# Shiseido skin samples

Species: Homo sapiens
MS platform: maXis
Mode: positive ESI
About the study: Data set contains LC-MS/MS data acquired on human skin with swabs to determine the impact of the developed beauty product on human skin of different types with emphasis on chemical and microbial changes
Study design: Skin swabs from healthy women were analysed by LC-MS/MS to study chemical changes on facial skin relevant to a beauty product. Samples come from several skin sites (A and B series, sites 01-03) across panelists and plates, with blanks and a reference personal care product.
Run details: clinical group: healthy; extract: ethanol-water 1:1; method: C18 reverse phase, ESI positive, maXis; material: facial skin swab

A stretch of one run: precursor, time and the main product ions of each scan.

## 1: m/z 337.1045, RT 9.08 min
Ion m/z  Rel. Int.
337.107  100.0
249.182  15.0
335.219  10.1

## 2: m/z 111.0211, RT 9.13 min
Ion m/z  Rel. Int.
89.002  100.0
105.849  22.8

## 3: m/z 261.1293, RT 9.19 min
Ion m/z  Rel. Int.
261.127  100.0
156.885  15.8
90.978  10.3
198.885  8.9
216.115  3.3
199.042  3.0

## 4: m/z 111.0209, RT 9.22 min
Ion m/z  Rel. Int.
83.054  100.0

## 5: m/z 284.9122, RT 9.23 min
Ion m/z  Rel. Int.
279.908  100.0
228.894  52.2
266.887  45.4
261.894  37.1
176.862  29.5
244.138  29.5
235.901  27.9
218.945  23.9
233.899  20.7
269.230  20.3

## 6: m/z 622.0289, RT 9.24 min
Ion m/z  Rel. Int.
622.030  100.0
190.900  20.8
620.093  15.9
247.941  12.1
217.031  12.0
233.171  11.7
308.842  11.1
603.121  10.9
199.093  10.8
274.181  10.5

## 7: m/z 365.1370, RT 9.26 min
Ion m/z  Rel. Int.
365.137  100.0
158.961  20.7
339.896  18.5
291.275  17.6
259.033  16.3
99.085  12.2
184.894  11.9
285.257  11.7
347.183  11.5
182.898  10.2

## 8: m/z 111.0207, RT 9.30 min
Ion m/z  Rel. Int.
109.019  100.0

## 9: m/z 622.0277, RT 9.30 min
Ion m/z  Rel. Int.
622.023  100.0
413.979  19.2
145.125  18.8
337.105  16.9
366.127  16.9
242.927  16.6
216.919  16.3
540.001  16.3
175.130  16.0
164.115  15.1

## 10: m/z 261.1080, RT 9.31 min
Ion m/z  Rel. Int.
261.111  100.0
97.100  26.0
246.903  24.8
249.902  19.3
160.070  15.5
231.927  14.6

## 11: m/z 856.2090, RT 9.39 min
Ion m/z  Rel. Int.
856.210  100.0
175.131  93.5
117.091  62.3
299.074  51.7
355.071  50.3
305.875  45.6
223.062  44.2
89.062  38.1
744.507  37.7
761.580  37.4

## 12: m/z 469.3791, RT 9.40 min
Ion m/z  Rel. Int.
215.058  100.0
349.152  93.6
398.835  88.5
137.031  87.2
287.173  84.6
305.180  79.5
188.004  78.2
319.301  75.7
352.806  74.4
241.055  71.8

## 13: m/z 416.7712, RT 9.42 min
Ion m/z  Rel. Int.
80.946  100.0
180.034  31.7
415.232  30.5
302.120  26.8
247.137  22.8
248.947  21.9
415.135  21.5
82.944  19.5
415.267  14.2

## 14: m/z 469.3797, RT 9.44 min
Ion m/z  Rel. Int.
469.373  100.0
400.974  16.1
301.012  13.2
467.357  11.8
289.982  10.7
256.087  10.0
344.762  10.0
149.055  9.5

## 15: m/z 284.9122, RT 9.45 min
Ion m/z  Rel. Int.
263.890  100.0
202.853  68.0
261.897  58.4
279.908  55.3
245.080  47.9
243.877  46.1
154.087  36.5
217.041  32.0
140.068  27.4
220.860  11.0

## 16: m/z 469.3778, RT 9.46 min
Ion m/z  Rel. Int.
469.377  100.0
104.968  12.3
452.156  9.7
302.177  8.9
287.173  8.4
134.015  7.7
183.102  7.3
302.972  6.5
467.357  4.1
192.166  2.8

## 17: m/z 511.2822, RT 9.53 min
Ion m/z  Rel. Int.
142.938  100.0
469.396  22.1
160.948  19.2
509.296  18.4
511.275  18.4
288.186  16.1
470.982  16.1
121.100  15.2
251.044  15.2
245.064  13.8

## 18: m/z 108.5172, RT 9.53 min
Ion m/z  Rel. Int.
99.510  100.0

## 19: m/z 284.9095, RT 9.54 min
Ion m/z  Rel. Int.
261.896  100.0
279.903  53.1
117.959  48.2
251.909  46.0
224.151  37.1
103.080  34.8
207.135  34.8
238.878  34.4
197.888  29.5
226.215  25.4

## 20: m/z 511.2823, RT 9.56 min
Ion m/z  Rel. Int.
142.939  100.0
469.374  18.6
470.393  14.5
511.281  13.5
373.166  10.1
373.998  8.8
175.131  7.6
509.449  7.2
347.249  6.4
338.817  6.3

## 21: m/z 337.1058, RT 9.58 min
Ion m/z  Rel. Int.
337.106  100.0
169.203  11.6
151.097  7.1
335.183  7.1
243.177  6.7
319.289  6.1
80.947  5.0
239.162  4.7
162.910  4.2

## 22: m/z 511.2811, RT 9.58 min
Ion m/z  Rel. Int.
142.939  100.0
469.370  67.7
487.824  16.2
284.103  13.4
318.784  12.8
463.969  11.7
322.802  11.6
146.944  11.4
470.385  11.1
509.381  10.8

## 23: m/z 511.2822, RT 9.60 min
Ion m/z  Rel. Int.
142.938  100.0
398.179  9.4
105.073  9.3
178.960  7.3
469.375  5.6
160.951  5.6
245.192  5.5
469.027  5.3
252.872  5.0
509.507  4.9

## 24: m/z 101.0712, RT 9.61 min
Ion m/z  Rel. Int.
101.070  100.0

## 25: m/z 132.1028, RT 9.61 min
Ion m/z  Rel. Int.
132.106  100.0
86.096  53.9
108.517  40.6
100.509  28.3
101.009  21.1
90.506  20.7
86.216  15.6
88.212  3.1

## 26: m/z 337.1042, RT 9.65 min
Ion m/z  Rel. Int.
337.104  100.0
230.135  11.6
107.068  11.0
335.187  8.4
236.174  7.3
275.104  7.2
145.020  6.4
319.286  6.3
335.214  3.9

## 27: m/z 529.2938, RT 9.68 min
Ion m/z  Rel. Int.
142.942  100.0
512.289  93.7
402.893  57.1
511.297  53.1
504.999  52.0
243.941  46.3
190.917  38.3
365.136  37.7
361.169  37.1
515.290  37.1

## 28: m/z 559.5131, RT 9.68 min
Ion m/z  Rel. Int.
165.067  100.0
365.738  74.8
557.439  74.8
400.916  68.9
345.914  64.1
557.503  55.4
343.916  52.4
426.242  37.9
416.954  31.1
254.820  13.6

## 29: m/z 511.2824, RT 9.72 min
Ion m/z  Rel. Int.
142.935  100.0
282.281  47.0
511.277  40.7
509.505  23.8
160.951  21.6
123.952  21.4
281.293  15.3
175.083  15.1
144.942  14.3
310.316  13.0

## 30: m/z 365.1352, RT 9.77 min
Ion m/z  Rel. Int.
365.139  100.0
363.168  18.5
363.032  15.0
285.317  14.7
228.878  12.9
348.276  12.7
251.011  12.2
314.984  10.2
226.955  9.6
298.861  8.2

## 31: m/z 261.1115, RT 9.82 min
Ion m/z  Rel. Int.
226.158  100.0
238.001  69.6
242.850  43.2
136.074  24.8
219.129  8.8

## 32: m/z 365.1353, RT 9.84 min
Ion m/z  Rel. Int.
365.140  100.0
252.868  21.1
363.221  19.2
294.936  17.3
300.887  16.1
307.262  14.4
226.950  13.7
151.091  12.3
296.876  8.5
347.327  5.5

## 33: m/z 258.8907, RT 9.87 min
Ion m/z  Rel. Int.
90.976  100.0

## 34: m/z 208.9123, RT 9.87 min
Ion m/z  Rel. Int.
150.068  100.0
101.071  87.3
162.111  86.3
80.947  68.7
192.119  63.8
190.902  49.0
208.911  11.8

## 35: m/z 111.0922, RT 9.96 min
Ion m/z  Rel. Int.
111.091  100.0
83.061  3.1

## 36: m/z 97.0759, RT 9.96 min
Ion m/z  Rel. Int.
97.077  100.0
87.005  11.3

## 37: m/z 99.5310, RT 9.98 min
Ion m/z  Rel. Int.
97.009  100.0
88.024  77.3
79.018  54.4
97.026  51.1
87.005  22.8
84.087  19.5
88.005  18.7
91.028  15.8
75.018  14.2
86.016  13.8

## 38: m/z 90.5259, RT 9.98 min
Ion m/z  Rel. Int.
88.023  100.0
79.018  13.7
84.989  9.2
89.024  7.4

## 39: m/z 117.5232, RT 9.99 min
Ion m/z  Rel. Int.
100.023  100.0
99.003  71.3
106.020  51.4
84.962  44.9
92.948  34.6
99.039  29.7
107.094  27.0

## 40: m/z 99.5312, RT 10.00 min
Ion m/z  Rel. Int.
88.023  100.0
97.029  70.8
79.017  44.0
87.003  24.7
88.005  18.0
97.009  12.3
96.010  9.2
90.945  6.2
80.023  5.8
77.999  5.5

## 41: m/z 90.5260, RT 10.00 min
Ion m/z  Rel. Int.
88.025  100.0
79.023  51.4
89.022  46.4
87.002  34.6

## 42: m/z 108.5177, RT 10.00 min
Ion m/z  Rel. Int.
98.014  100.0
87.004  64.1
89.964  46.2
90.949  34.6
96.007  27.9
86.006  25.1
88.021  23.8
97.011  23.0
107.014  17.8
89.005  15.0
